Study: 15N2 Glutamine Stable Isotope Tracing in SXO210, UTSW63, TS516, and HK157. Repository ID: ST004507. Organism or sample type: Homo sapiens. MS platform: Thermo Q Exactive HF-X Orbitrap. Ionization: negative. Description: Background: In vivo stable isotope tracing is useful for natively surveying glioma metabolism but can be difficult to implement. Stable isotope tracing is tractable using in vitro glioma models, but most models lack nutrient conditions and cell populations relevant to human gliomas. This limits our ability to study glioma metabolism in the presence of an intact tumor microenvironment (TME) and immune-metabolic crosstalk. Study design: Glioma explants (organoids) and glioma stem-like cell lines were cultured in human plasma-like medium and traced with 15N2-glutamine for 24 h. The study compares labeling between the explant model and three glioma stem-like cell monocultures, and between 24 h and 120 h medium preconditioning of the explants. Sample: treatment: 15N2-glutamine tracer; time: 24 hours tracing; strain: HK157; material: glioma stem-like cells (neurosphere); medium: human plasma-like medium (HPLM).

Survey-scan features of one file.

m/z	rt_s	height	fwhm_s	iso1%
200.054	456	8.8e4	6	-
176.044	456	8.5e4	7	-
93.046	456	6.1e4	5	-
239.040	456	5.5e4	6	-
203.028	456	5.5e4	6	-
74.962	456	5.2e4	14	-
110.072	456	5.0e4	6	-
155.038	456	5.0e4	17	-
119.059	456	4.6e4	13	-
140.033	456	3.9e4	10	-
213.018	456	3.6e4	17	-
170.044	457	6.0e4	15	-
214.018	457	5.6e4	5	-
155.059	457	4.2e4	5	-
214.866	457	3.9e4	7	-
101.080	457	3.4e4	24	-
252.038	460	4.1e5	8	-
254.035	460	2.4e5	8	-
76.970	460	1.6e5	19	-
141.020	460	8.6e4	56	-
302.946	460	3.6e4	7	-
74.025	461	2.0e5	13	-
282.978	461	1.0e5	3	-
321.841	461	8.6e4	5	-
286.972	461	8.6e4	3	-
323.838	461	8.1e4	12	-
284.775	462	2.5e5	7	-
80.965	462	2.1e5	7	-
270.966	462	2.0e5	5	-
80.917	462	1.9e5	8	-
268.801	462	1.8e5	7	-
417.066	462	1.7e5	12	-
286.772	462	1.6e5	7	-
168.948	462	1.5e5	22	-
78.919	462	1.4e5	7	-
302.746	462	1.3e5	7	-
270.798	462	1.2e5	6	-
168.836	462	1.2e5	14	-
301.026	462	1.0e5	5	-
272.964	462	1.0e5	3	-
268.969	462	9.6e4	7	-
266.804	462	9.3e4	14	-
263.882	462	9.2e4	5	-
415.069	462	9.1e4	8	-
210.842	462	8.9e4	13	-
298.751	462	7.5e4	5	-
261.885	462	7.3e4	5	-
247.908	462	6.5e4	5	-
212.839	462	6.4e4	5	-
245.911	462	5.3e4	6	-
349.022	462	3.4e4	7	-
150.886	463	2.6e5	10	-
224.040	463	2.5e5	16	-
152.883	463	2.3e5	13	-
181.015	463	2.2e5	18	-
318.010	463	2.1e5	9	-
300.749	463	2.1e5	14	-
158.040	463	2.1e5	8	-
290.088	463	1.9e5	6	-
166.860	463	1.5e5	12	-
282.778	463	1.4e5	8	-
322.041	463	1.3e5	12	-
217.027	463	1.2e5	18	-
165.040	463	1.1e5	9	-
144.869	463	1.1e5	8	-
224.819	463	1.1e5	6	-
226.816	463	1.0e5	14	-
172.830	463	1.0e5	13	-
168.985	463	9.7e4	31	-
230.010	463	9.5e4	10	-
320.006	463	9.2e4	6	-
384.831	463	9.1e4	37	-
320.044	463	8.9e4	15	-
316.723	463	8.8e4	12	-
225.026	463	7.9e4	8	-
154.880	463	7.5e4	12	-
244.787	463	7.3e4	9	-
318.720	463	7.2e4	10	-
242.790	463	6.7e4	10	-
112.897	463	5.7e4	9	-
137.035	463	4.1e4	35	-
331.072	464	5.7e5	8	-
309.095	464	4.8e5	7	-
130.889	464	3.6e5	6	-
251.945	464	3.2e5	7	-
112.896	464	2.4e5	9	-
253.941	464	2.3e5	6	-
246.057	464	1.9e5	9	-
200.951	464	1.9e5	7	-
174.052	464	1.8e5	6	-
131.046	464	1.3e5	6	-
165.837	464	1.3e5	8	-
146.866	464	1.3e5	7	-
168.857	464	1.2e5	9	-
163.840	464	1.0e5	8	-
196.065	464	1.0e5	12	-
157.025	464	9.5e4	6	-
227.079	464	9.5e4	13	-
228.813	464	5.1e4	13	-
232.924	466	6.2e5	6	-
286.912	466	6.0e5	5	-
336.898	466	5.8e5	5	-
346.891	466	5.4e5	7	16
209.934	466	4.7e5	6	-
128.892	466	3.8e5	6	-
311.912	466	3.7e5	7	-
87.009	466	3.2e5	27	-
234.931	466	3.1e5	6	-
211.931	466	2.1e5	5	-
343.995	466	2.0e5	7	-
137.940	466	1.6e5	8	-
440.872	466	1.5e5	5	-
74.940	466	1.5e5	7	-
132.886	466	1.3e5	5	-
140.976	466	1.2e5	5	-
196.074	466	1.0e5	8	-
286.880	466	9.9e4	5	-
292.891	466	8.5e4	10	-
212.928	466	8.2e4	7	-
184.831	466	7.4e4	8	-
439.875	466	6.9e4	6	-
276.931	467	5.9e5	9	-
197.940	467	5.7e5	7	-
174.964	467	5.1e5	7	-
406.902	467	4.1e5	8	18
380.905	467	3.6e5	8	-
199.954	467	2.9e5	7	-
306.076	467	2.6e5	7	-
96.015	467	2.5e5	7	-
302.928	467	2.4e5	9	30
199.937	467	2.3e5	7	-
125.006	467	2.2e5	6	-
112.999	467	2.1e5	45	-
228.013	467	2.0e5	10	-
321.966	467	2.0e5	6	-
379.908	467	1.8e5	7	-
231.018	467	1.6e5	8	-
176.961	467	1.6e5	6	-
92.945	467	1.5e5	9	-
224.861	467	1.5e5	9	-
275.935	467	1.4e5	9	-
241.921	467	1.4e5	8	-
301.931	467	1.3e5	7	-
225.083	467	1.2e5	10	-
217.048	467	1.2e5	9	-
125.005	467	1.1e5	8	-
143.010	467	1.1e5	9	-
96.987	467	1.1e5	8	-
233.924	467	1.0e5	6	-
355.919	467	9.8e4	5	-
171.031	467	8.9e4	13	-
255.938	467	7.7e4	5	-
111.947	467	6.7e4	6	-
78.959	467	6.5e4	5	-
391.784	467	6.4e4	9	-
137.024	467	5.6e4	9	-
205.027	467	5.2e4	14	-
77.593	467	4.1e4	9	-
286.978	468	6.2e5	6	-
283.029	468	5.9e5	9	-
231.010	468	5.3e5	9	-
259.920	468	5.1e5	9	-
249.022	468	4.5e5	5	-
133.988	468	3.9e5	9	-
285.989	468	3.5e5	6	-
260.917	468	3.2e5	8	-
321.003	468	2.7e5	8	-
226.016	468	2.6e5	10	-
261.073	468	2.4e5	7	-
226.023	468	2.3e5	13	-
170.833	468	2.2e5	13	-
379.135	468	2.1e5	3	-
434.893	468	2.1e5	8	-
134.894	468	2.1e5	12	-
182.035	468	2.1e5	7	-
351.976	468	2.0e5	7	-
282.033	468	2.0e5	8	-
159.984	468	1.9e5	7	-
181.038	468	1.9e5	5	-
273.000	468	1.8e5	5	-
183.032	468	1.8e5	8	-
173.056	468	1.7e5	6	-
313.857	468	1.6e5	9	-
239.924	468	1.6e5	9	-
224.957	468	1.6e5	10	-
225.013	468	1.5e5	10	-
299.965	468	1.3e5	9	-
328.962	468	1.3e5	7	-
419.063	468	1.3e5	6	-
230.017	468	1.2e5	10	-
299.880	468	1.2e5	8	-
378.097	468	1.1e5	6	-
146.055	468	1.1e5	6	-
255.898	468	1.1e5	7	-
185.029	468	1.0e5	6	-
402.895	468	1.0e5	5	-
464.980	468	1.0e5	6	-
388.918	468	9.5e4	7	-
315.854	468	9.5e4	10	-
146.046	468	9.4e4	9	-
